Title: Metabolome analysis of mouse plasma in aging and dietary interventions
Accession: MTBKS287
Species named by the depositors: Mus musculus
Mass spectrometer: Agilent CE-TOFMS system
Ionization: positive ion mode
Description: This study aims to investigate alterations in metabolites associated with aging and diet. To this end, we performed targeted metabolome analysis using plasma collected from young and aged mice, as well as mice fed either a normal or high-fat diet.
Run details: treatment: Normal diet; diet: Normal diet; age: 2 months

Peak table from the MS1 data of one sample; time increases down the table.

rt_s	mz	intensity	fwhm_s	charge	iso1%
2127	66.818	3.6e3	3	-	-
2128	84.077	2.7e3	99	-	-
2128	66.907	3.3e3	8	-	-
2128	297.239	3.0e3	5	-	-
2128	385.291	2.7e3	32	-	-
2129	64.016	3.9e3	15	-	-
2129	165.059	3.9e3	27	-	-
2130	66.024	8.8e3	13	-	-
2130	67.025	3.2e3	5	-	-
2132	67.266	2.8e3	8	-	-
2132	66.253	7.5e3	4	-	-
2132	97.203	2.5e3	12	-	-
2133	269.089	5.1e3	16	1	16
2133	66.813	3.7e3	7	-	-
2133	197.229	2.6e3	47	-	-
2133	64.979	2.5e3	8	-	-
2134	87.080	2.8e3	11	-	-
2134	153.030	7.6e3	326	-	-
2134	297.245	2.6e3	7	-	-
2135	67.021	3.1e3	8	-	-
2136	75.079	6.6e3	339	-	-
2136	66.653	4.3e3	7	-	-
2136	64.019	3.6e3	7	-	-
2136	385.298	2.5e3	13	-	-
2137	67.026	3.1e3	5	-	-
2138	297.239	2.6e3	12	-	-
2138	68.018	4.2e3	12	-	-
2138	66.955	3.2e3	6	-	-
2139	135.001	5.2e3	5	-	-
2139	84.962	2.9e3	19	-	-
2140	66.549	4.8e3	23	-	-
2140	67.209	3.0e3	6	-	-
2140	66.526	5.1e3	6	-	-
2140	66.681	4.3e3	9	-	-
2142	107.069	4.0e3	6	-	-
2143	65.902	9.8e3	4	-	-
2143	66.029	8.5e3	5	-	-
2147	66.775	3.5e3	4	-	-
2147	67.030	3.1e3	6	-	-
2148	66.408	5.7e3	7	-	-
2149	67.002	3.3e3	6	-	-
2150	425.220	6.6e3	6	-	-
2151	66.352	6.1e3	7	-	-
2151	66.799	3.8e3	6	-	-
2152	67.276	2.7e3	7	-	-
2152	66.253	7.4e3	4	-	-
2152	116.986	5.0e3	36	-	-
2152	66.738	3.8e3	7	-	-
2153	116.996	5.0e3	23	-	-
2153	165.063	4.2e3	14	-	-
2154	66.019	8.9e3	9	-	-
2154	162.991	4.6e3	45	-	-
2155	67.295	2.6e3	4	-	-
2156	425.213	6.8e3	21	-	-
2156	67.030	3.1e3	5	-	-
2156	457.353	2.7e3	25	-	-
2156	297.245	2.5e3	15	-	-
2158	68.022	4.0e3	18	-	-
2158	66.851	3.5e3	11	-	-
2160	66.230	8.0e3	9	-	-
2160	66.563	4.8e3	5	-	-
2161	67.233	3.1e3	3	-	-
2162	83.149	2.8e3	67	-	-
2164	65.925	9.6e3	5	-	-
2166	67.025	3.3e3	11	-	-
2169	67.285	2.8e3	5	-	-
2170	165.059	3.6e3	6	-	-
2170	68.020	3.7e3	4	-	-
2171	66.277	7.1e3	6	-	-
2172	425.213	6.5e3	4	1	27
2173	66.230	8.0e3	3	-	-
2174	66.945	3.3e3	5	-	-
2176	66.028	8.7e3	7	-	-
2177	425.220	6.2e3	3	-	-
2179	385.291	2.5e3	47	-	-
2180	65.855	1.1e4	5	-	-
2180	162.991	5.3e3	25	1	21
2180	151.089	4.3e3	207	-	-
2180	84.960	3.3e3	16	-	-
2180	97.211	2.6e3	7	-	-
2180	107.069	3.8e3	7	-	-
2182	66.296	7.0e3	5	-	-
2182	165.059	4.1e3	50	-	-
2182	377.323	3.2e3	7	-	-
2183	66.540	4.8e3	5	-	-
2183	182.033	3.1e3	26	-	-
2183	67.238	3.0e3	7	-	-
2183	457.354	2.8e3	19	-	-
2184	107.073	3.9e3	95	-	-
2184	297.239	2.6e3	8	-	-
2185	67.266	2.8e3	5	-	-
2187	68.998	5.0e3	27	-	-
2187	297.246	2.6e3	17	-	-
2188	117.010	3.0e3	15	-	-
2188	134.997	5.3e3	9	-	-
2188	87.080	2.8e3	77	-	-
2189	66.230	8.3e3	12	-	-
2190	377.330	3.4e3	179	-	-
2191	51.105	2.6e3	184	-	-
2192	67.007	3.2e3	5	-	-
2192	65.869	1.1e4	11	-	-
2193	65.836	1.1e4	8	-	-
2193	65.996	8.7e3	5	-	-
2194	67.200	3.2e3	5	-	-
2194	66.813	3.8e3	5	-	-
2194	197.229	2.5e3	25	-	-
2194	457.347	2.5e3	10	-	-
2195	66.549	5.0e3	3	-	-
2195	67.228	2.8e3	7	-	-
2197	83.150	2.7e3	4	-	-
2198	107.073	3.8e3	13	-	-
2198	182.033	2.8e3	18	-	-
2198	297.239	2.7e3	12	-	-
2199	66.290	7.2e3	5	-	-
2200	84.962	3.1e3	10	-	-
2200	116.997	6.2e3	3	-	-
2200	135.002	5.4e3	16	-	-
2200	66.973	3.1e3	7	-	-
2201	66.761	3.8e3	7	-	-
2202	66.545	4.8e3	8	-	-
2203	457.354	2.7e3	9	-	-
2205	66.029	8.7e3	6	-	-
2206	66.371	6.3e3	6	-	-
2210	65.958	9.1e3	5	-	-
2210	67.285	2.8e3	3	-	-
2212	116.986	5.2e3	21	-	-
2214	65.939	1.0e4	5	-	-
2214	134.997	6.5e3	7	-	-
2214	68.072	2.6e3	6	-	-
2214	165.064	3.5e3	5	-	-
2215	65.991	9.7e3	7	-	-
2216	67.162	3.3e3	5	-	-
2216	297.239	2.8e3	18	-	-
2217	457.354	2.6e3	5	-	-
2218	97.202	2.7e3	6	-	-
2218	68.998	5.1e3	17	-	-
2219	107.073	3.5e3	11	-	-
2220	66.230	8.4e3	10	-	-
2220	67.172	4.0e3	7	-	-
2220	67.309	2.7e3	5	-	-
2220	135.002	5.1e3	7	-	-
2220	64.020	3.4e3	7	-	-
2222	84.077	2.7e3	131	-	-
2223	66.841	3.5e3	9	-	-
2224	66.024	8.8e3	7	-	-
2225	117.009	2.9e3	15	-	-
2226	66.512	5.1e3	3	-	-
2226	116.997	4.8e3	6	-	-
2227	377.323	3.1e3	6	-	-
2229	134.997	6.7e3	26	-	-
2229	162.991	5.3e3	45	-	-
2229	84.962	3.3e3	63	-	-
2231	369.302	4.1e3	9	-	-
2232	97.171	8.3e3	126	-	-
2232	87.042	4.0e3	183	-	-
2232	107.073	3.6e3	11	-	-
2232	66.333	6.5e3	4	-	-
2232	66.799	3.8e3	6	-	-
2233	66.182	1.2e4	5	-	-
2234	107.069	3.9e3	17	-	-
2234	67.280	2.8e3	7	-	-
2235	68.017	3.9e3	5	-	-
2235	117.010	2.8e3	5	-	-
2236	97.202	2.5e3	5	-	-
2237	67.200	3.1e3	8	-	-
2240	65.963	9.2e3	6	-	-
2240	67.181	3.4e3	5	-	-
2240	66.983	3.0e3	8	-	-
2241	165.063	3.8e3	11	-	-
2242	66.253	7.6e3	13	-	-
2242	135.002	5.6e3	5	-	-
2242	369.302	4.5e3	9	-	-
2242	165.059	3.9e3	19	-	-
2242	67.323	2.7e3	3	-	-
2245	67.237	3.0e3	5	-	-
2246	68.016	3.7e3	6	-	-
2246	66.841	3.6e3	6	-	-
2247	51.105	2.6e3	8	-	-
2248	83.149	3.0e3	75	-	-
2249	68.022	4.4e3	10	-	-
2250	197.224	2.5e3	7	-	-
2250	66.521	5.1e3	7	-	-
2251	66.404	5.7e3	5	-	-
2251	297.246	2.5e3	7	-	-
2252	107.069	4.0e3	18	-	-
2252	66.681	4.2e3	7	-	-
2252	66.775	3.8e3	9	-	-
2253	134.997	6.1e3	5	-	-
2253	162.991	3.8e3	13	-	-
2254	66.029	8.5e3	7	-	-
2254	267.229	2.5e3	10	-	-
2256	67.026	3.4e3	17	-	-
2256	182.033	3.2e3	97	-	-
2257	117.010	2.9e3	9	-	-
2258	165.063	3.7e3	11	-	-
2259	162.996	4.4e3	5	-	-
2260	66.024	8.5e3	9	-	-
2260	66.601	4.6e3	7	-	-
2260	66.936	3.3e3	3	-	-
2261	97.171	5.4e3	62	-	-
